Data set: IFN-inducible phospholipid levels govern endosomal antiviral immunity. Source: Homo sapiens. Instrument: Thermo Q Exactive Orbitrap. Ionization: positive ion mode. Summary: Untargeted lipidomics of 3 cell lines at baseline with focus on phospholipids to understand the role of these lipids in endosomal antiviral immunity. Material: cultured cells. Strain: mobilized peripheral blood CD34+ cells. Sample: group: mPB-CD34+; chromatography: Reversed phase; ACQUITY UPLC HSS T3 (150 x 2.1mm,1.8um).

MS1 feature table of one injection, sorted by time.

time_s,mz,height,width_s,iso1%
500,441.3938,1.8e4,9,-
500,319.2995,1.5e4,4,-
500,394.3791,9.3e3,4,-
500,127.0869,7.8e3,20,-
500,640.5357,4.2e4,4,45
500,222.2199,1.2e4,89,-
500,252.2280,1.1e4,50,-
500,416.3733,9.6e3,9,-
500,855.5850,8.2e3,9,-
500,185.2014,8.2e3,46,-
502,209.0810,7.5e4,7,-
502,167.0340,2.7e4,5,-
502,429.2401,1.9e4,4,-
503,478.3893,7.8e4,5,36
503,492.4049,5.2e4,5,38
503,191.0703,4.6e4,7,-
503,702.2133,1.9e4,4,-
503,182.0319,9.7e3,12,-
503,132.1219,8.9e3,27,-
503,132.1546,8.5e3,11,-
503,257.2670,8.4e3,25,-
503,179.1755,6.5e3,7,-
504,743.2401,3.8e4,4,74
504,169.1641,1.1e4,9,-
504,231.0752,8.9e3,28,-
505,596.5096,3.5e4,5,31
505,249.2429,1.4e4,30,-
505,169.1775,1.3e4,9,-
505,197.2107,9.4e3,9,-
505,141.1854,9.3e3,45,-
505,155.1748,8.4e3,11,-
505,564.8874,7.8e3,8,-
506,225.1849,9.1e3,16,-
506,289.9316,8.2e3,10,-
506,314.2690,7.6e3,18,-
507,429.3688,4.8e4,5,-
507,388.3421,4.4e4,4,-
507,259.1905,3.6e4,5,-
507,301.2374,1.8e4,6,-
507,129.0547,1.1e4,4,-
507,194.9605,8.1e3,9,-
507,155.1480,3.3e4,17,-
507,458.4205,2.8e4,4,-
507,472.4112,2.6e4,5,-
507,256.2271,1.4e4,6,-
507,409.2713,1.3e4,4,-
507,241.1797,7.4e3,7,-
509,551.3551,9.7e3,30,-
511,430.3888,9.5e3,11,-
511,552.4836,4.1e4,5,-
511,370.2951,7.9e3,7,-
512,413.3627,1.8e4,8,-
512,435.3447,1.6e4,16,-
512,222.0399,7.1e3,7,-
513,132.1334,2.9e4,10,-
513,289.1282,1.1e4,21,-
513,235.1219,9.2e3,9,-
513,244.9328,8.7e3,11,-
513,270.2429,7.7e3,12,-
513,225.2326,7.0e3,8,-
514,854.5362,1.3e4,4,-
514,199.1694,9.4e3,5,-
514,199.0255,7.7e3,7,-
514,333.3475,9.9e3,9,-
514,225.1849,7.0e3,12,-
516,184.8891,7.7e3,32,-
516,204.0525,7.2e3,9,-
516,169.1774,1.3e4,11,-
516,127.1192,1.1e4,9,-
516,500.9919,9.2e3,4,-
516,216.0910,9.0e3,11,-
516,192.0069,9.0e3,18,-
516,156.0787,8.8e3,9,-
516,418.9889,8.8e3,8,-
516,277.9222,7.8e3,9,-
518,155.1478,3.8e4,16,-
518,132.1333,3.0e4,35,-
518,141.1329,2.7e4,41,-
518,575.5034,2.4e4,7,-
518,852.5594,2.3e4,7,64
518,508.4575,2.2e4,4,-
518,857.5149,1.4e4,6,-
518,405.2999,1.2e4,9,-
518,281.2952,9.3e3,9,-
518,216.9814,8.8e3,21,-
518,241.0113,8.7e3,21,-
518,182.0319,8.6e3,4,-
518,136.0873,8.3e3,12,-
518,357.1469,8.3e3,12,-
518,231.0752,8.1e3,7,-
519,876.5593,3.6e4,4,-
519,599.5036,2.0e4,4,-
519,881.5152,1.6e4,4,-
519,449.3602,1.0e4,5,-
519,260.0808,9.5e3,52,-
519,236.0426,9.1e3,7,-
519,265.2760,8.0e3,16,-
519,129.1299,7.5e3,23,-
519,236.0122,7.2e3,4,-
519,127.1295,7.0e3,9,-
520,452.3216,1.1e4,21,-
520,576.5063,9.6e3,5,-
520,289.9318,9.1e3,9,-
520,257.2670,8.4e3,15,-
520,279.1117,7.2e3,9,-
521,169.1772,1.5e4,8,-
521,451.3395,1.1e4,6,-
521,183.1940,1.0e4,7,-
521,197.2109,1.0e4,31,-
521,339.2895,9.3e3,4,-
521,204.0898,7.3e3,14,-
521,163.9685,7.1e3,11,-
522,885.5485,7.9e4,5,50
522,929.5127,4.6e4,5,53
522,155.1647,9.0e3,5,-
522,222.0399,7.2e3,7,-
523,473.3181,2.2e4,4,-
523,227.2117,9.5e3,18,-
523,196.1811,9.1e3,25,-
523,183.1790,8.1e3,8,-
523,878.5751,5.2e4,5,53
523,601.5192,4.4e4,5,42
523,883.5302,2.6e4,5,61
523,861.5493,1.7e4,4,-
523,142.9913,9.2e3,23,-
523,210.1968,7.9e3,27,-
525,928.5909,1.7e4,16,-
525,464.4313,1.6e4,4,-
525,651.5346,1.1e4,7,-
525,199.1694,8.0e3,6,-
525,398.3626,9.3e3,5,-
525,186.0796,9.3e3,32,-
526,312.3261,7.2e4,7,21
527,216.0909,8.0e3,8,-
528,396.3950,1.1e5,6,26
528,303.3048,2.3e4,4,-
528,127.1192,1.4e4,10,-
528,439.2840,1.2e4,3,-
528,150.1278,1.0e4,23,-
529,136.7094,7.0e4,5,-
529,376.2975,6.4e4,5,32
529,697.6579,5.8e4,4,61
529,455.2801,5.4e4,5,27
529,436.3096,4.8e4,5,-
529,136.0619,3.7e4,557,-
529,454.2822,3.1e4,4,-
529,445.3013,2.6e4,5,-
529,365.1056,2.1e4,86,-
529,398.3740,1.9e4,4,-
529,282.2789,1.8e4,6,-
529,254.2477,1.7e4,5,-
529,135.9412,1.7e4,3,-
529,344.3500,1.5e4,4,-
529,143.9810,1.4e4,76,-
529,496.3419,1.4e4,5,-
529,185.1924,1.1e4,107,-
529,141.1851,1.1e4,9,-
529,223.1693,9.2e3,9,-
530,155.1481,4.4e4,28,-
530,506.4209,2.6e4,13,-
530,172.9757,1.4e4,83,-
530,199.9492,1.3e4,60,-
530,143.1180,9.9e3,436,-
530,441.2976,5.9e4,14,29
530,280.9544,2.8e4,60,-
530,357.1470,1.0e4,14,-
530,270.2063,9.9e3,60,-
530,282.9495,8.7e3,35,-
530,760.5114,8.1e3,8,-
530,242.2480,7.8e3,7,-
532,201.0628,2.7e4,122,-
532,132.1343,2.5e4,9,-
532,169.1773,1.3e4,12,-
532,218.0457,1.0e4,13,-
532,197.1539,9.6e3,6,-
532,420.4046,1.6e4,4,-
532,219.0542,1.3e4,97,-
532,198.1985,9.7e3,15,-
532,187.1442,9.7e3,9,-
533,262.9817,3.4e4,92,-
533,239.9777,1.5e4,77,-
533,289.9317,9.7e3,12,-
534,477.3690,5.5e4,14,31
534,810.5243,1.3e4,13,-
534,175.9548,9.8e3,26,-
534,400.3504,9.6e3,7,-
534,252.2280,9.0e3,12,-
535,159.0693,1.1e4,23,-
535,204.0898,9.4e3,16,-
535,225.1486,7.4e3,7,-
536,215.0100,1.1e4,12,-
536,155.1333,1.0e4,5,-
536,183.1941,9.3e3,18,-
536,132.1218,9.2e3,6,-
536,224.0009,8.7e3,7,-
536,160.0066,8.2e3,8,-
537,854.5775,4.7e4,7,42
537,859.5303,2.8e4,7,45
537,204.9541,1.9e4,76,-
537,222.0400,1.2e4,5,-
537,140.9915,1.1e4,31,-
537,157.0537,9.3e3,26,-
537,837.5485,2.0e4,9,-
537,936.5657,1.7e4,7,-
537,244.0607,1.4e4,93,-
537,236.0122,1.0e4,18,-
537,178.0034,9.5e3,7,-
539,532.9401,1.8e4,122,-
539,552.1968,1.1e4,4,-
539,183.1747,1.1e4,313,-
539,219.0406,1.1e4,11,-
539,313.1436,9.1e3,16,-
539,885.5462,1.0e5,7,53
539,577.5190,7.3e4,9,51
539,863.5643,6.9e4,7,46
539,449.3602,6.6e4,6,38
539,427.3784,5.7e4,5,36
539,241.0360,4.4e4,81,-
539,270.9568,4.3e4,150,-
539,202.0925,4.3e4,133,-
539,488.3948,3.7e4,5,-
539,281.9522,3.7e4,97,-
539,907.5285,3.6e4,6,-
539,480.9265,3.1e4,202,-
539,771.5151,3.0e4,4,-
539,286.9308,2.8e4,159,-
539,235.2258,2.6e4,262,-
539,250.2511,2.1e4,68,-
539,434.9629,1.9e4,108,-
539,249.2673,1.8e4,42,-
539,469.4253,1.7e4,5,-
539,249.2430,1.7e4,16,-
539,302.9048,1.6e4,113,-
539,466.9108,1.6e4,39,-
539,302.9446,1.5e4,83,-
539,516.9661,1.4e4,98,-
539,783.5698,1.2e4,24,-
539,395.3118,1.2e4,14,-
539,444.4046,1.2e4,7,-
539,644.9323,1.1e4,13,-
539,156.0788,1.1e4,7,-
539,259.0969,1.1e4,21,-
539,265.2164,1.1e4,19,-
539,644.5104,1.0e4,11,-
539,129.1298,9.2e3,19,-
540,260.1171,6.0e4,126,-
540,766.5597,3.8e4,4,-
540,578.9036,1.5e4,9,-
540,399.3262,9.5e3,25,-
540,285.9758,9.4e3,14,-
541,1016.5057,4.2e4,4,-
541,548.9140,1.4e4,119,-
541,155.2082,1.3e4,60,-
541,786.5285,1.1e4,14,-
541,155.1748,1.1e4,23,-
541,238.2279,1.1e4,24,-
541,141.1854,1.1e4,9,-
541,132.1808,9.5e3,9,-
542,925.5148,5.4e4,4,51
542,944.4831,4.6e4,4,63
542,728.5216,2.4e4,16,-
542,341.3051,2.3e4,6,-
542,943.4837,2.3e4,4,-
542,235.2282,2.3e4,65,-
542,1226.8066,2.3e4,4,-
542,169.1770,1.4e4,11,-
542,186.1490,1.1e4,472,-
543,930.6064,7.3e4,5,47
543,203.1129,5.1e4,488,-
543,935.5621,4.1e4,5,-
543,653.5505,3.3e4,11,51
543,697.5250,2.5e4,5,-
543,913.5807,2.0e4,7,-
543,473.2651,1.4e4,42,-
543,215.0101,1.1e4,28,-
543,736.5115,1.1e4,6,-
543,209.1538,9.9e3,14,-
544,678.5067,5.1e4,5,32
544,155.1483,4.1e4,25,-
544,520.4364,1.7e4,27,-
544,197.1939,1.0e4,26,-
544,455.3133,3.0e4,11,-
544,792.5742,1.4e4,4,-
544,134.1449,1.1e4,9,-
544,810.5970,1.1e4,16,-
544,361.3789,7.9e3,7,-
546,801.5526,4.3e4,4,-
546,842.5791,3.5e4,4,-
546,141.1331,3.2e4,38,-
546,491.3848,3.0e4,11,-
546,177.0799,2.6e4,126,-
546,153.1024,9.6e3,6,-
546,762.5285,5.9e4,16,-
546,806.5543,1.4e4,13,-
546,154.1230,1.2e4,455,-
548,701.5592,5.6e4,5,40
548,726.5040,3.0e4,9,-
548,222.0050,2.3e4,86,-
548,784.5110,1.7e4,19,-
548,393.2981,1.3e4,10,-
548,455.4095,1.2e4,4,-
548,742.5377,1.1e4,4,-
549,629.5503,7.9e4,5,52
549,911.5614,5.8e4,5,67
549,889.5785,4.0e4,12,52
549,763.5318,2.8e4,18,-
549,156.0332,1.5e4,87,-
549,257.2111,1.3e4,5,-
549,141.1024,1.1e4,490,-
549,289.9317,1.0e4,4,-
550,200.0959,8.8e4,107,-
550,479.3710,4.5e4,5,-
550,175.0643,2.8e4,94,-
550,127.1182,1.8e4,117,-
550,203.9714,1.6e4,81,-
550,778.5364,1.5e4,12,-
550,474.4154,1.4e4,4,-
550,384.3343,1.2e4,147,-
550,483.4408,1.1e4,5,-
550,127.1193,1.1e4,7,-
550,720.5521,1.1e4,55,-
550,300.2897,9.0e3,11,-
551,219.1269,5.5e4,143,-
551,159.0329,4.8e4,134,-
551,200.0345,4.2e4,84,-
551,441.3940,4.0e4,7,29
551,463.3759,4.0e4,7,-
551,254.9827,2.9e4,131,-
551,158.0116,2.3e4,140,-
551,439.3782,2.1e4,5,-
551,235.2505,1.9e4,49,-
551,219.0405,1.5e4,33,-
551,159.0080,1.4e4,72,-
551,241.0111,1.3e4,25,-
551,182.1654,1.0e4,28,-
551,788.5440,7.6e4,17,54
551,805.5564,2.0e4,5,-
551,314.2845,1.6e4,4,-
551,386.3992,1.2e4,5,-
551,341.3974,1.1e4,7,-
553,838.5593,4.8e4,22,-
553,813.5466,2.9e4,11,-
553,835.5268,9.0e3,7,-
553,776.5192,4.2e4,5,39
553,240.9756,2.5e4,95,-
553,220.0937,1.8e4,99,-
553,302.1964,1.4e4,90,-
553,236.0123,1.2e4,11,-
553,252.2279,9.1e3,7,-
555,203.0878,2.4e4,124,-
555,193.1913,9.9e3,7,-
555,655.5661,8.5e4,5,52
555,906.6066,8.0e4,5,-
555,937.5775,7.5e4,5,62
555,911.5615,4.4e4,5,-
555,915.5960,3.9e4,4,61
555,198.0803,3.8e4,138,-
555,959.5596,2.9e4,4,-
555,834.5255,1.7e4,33,-
555,837.4975,1.6e4,6,-
555,222.0399,1.4e4,36,-
555,216.9814,1.0e4,21,-
556,752.5199,6.3e4,8,38
556,689.5592,5.0e4,5,31
556,262.1501,1.4e4,69,-
556,908.6156,1.4e4,7,-
556,158.1177,9.9e3,30,-
557,887.5614,9.2e4,5,51
557,865.5797,6.8e4,5,41
557,909.5442,3.8e4,5,-
557,157.0537,1.2e4,15,-
558,802.5356,6.8e4,8,50
558,220.0336,2.1e4,144,-
558,184.0030,1.2e4,66,-
558,222.0650,1.1e4,23,-
559,469.3292,1.1e5,11,33
559,505.4004,1.0e5,12,33
559,155.1477,5.1e4,26,-
559,658.5262,4.5e4,6,43
559,548.4676,4.3e4,12,-
559,534.4521,4.2e4,14,35
559,340.3939,4.0e4,57,-
559,839.5626,2.8e4,23,-
559,663.4807,1.6e4,7,-
559,281.2475,1.2e4,360,-
559,775.6399,1.2e4,7,-
559,218.0456,1.1e4,18,-
559,227.0016,9.4e3,7,-
560,217.1113,5.2e4,147,-
560,141.1329,3.4e4,30,-
560,249.2403,2.0e4,248,-
560,197.0220,2.0e4,149,-
560,852.5503,1.9e4,5,-
560,255.0178,1.5e4,51,-
560,712.4921,1.3e4,4,-
560,359.2406,1.3e4,18,-
560,612.9845,1.2e4,99,-
560,170.1177,1.1e4,46,-
560,227.2116,1.0e4,23,-
560,134.1447,1.0e4,19,-
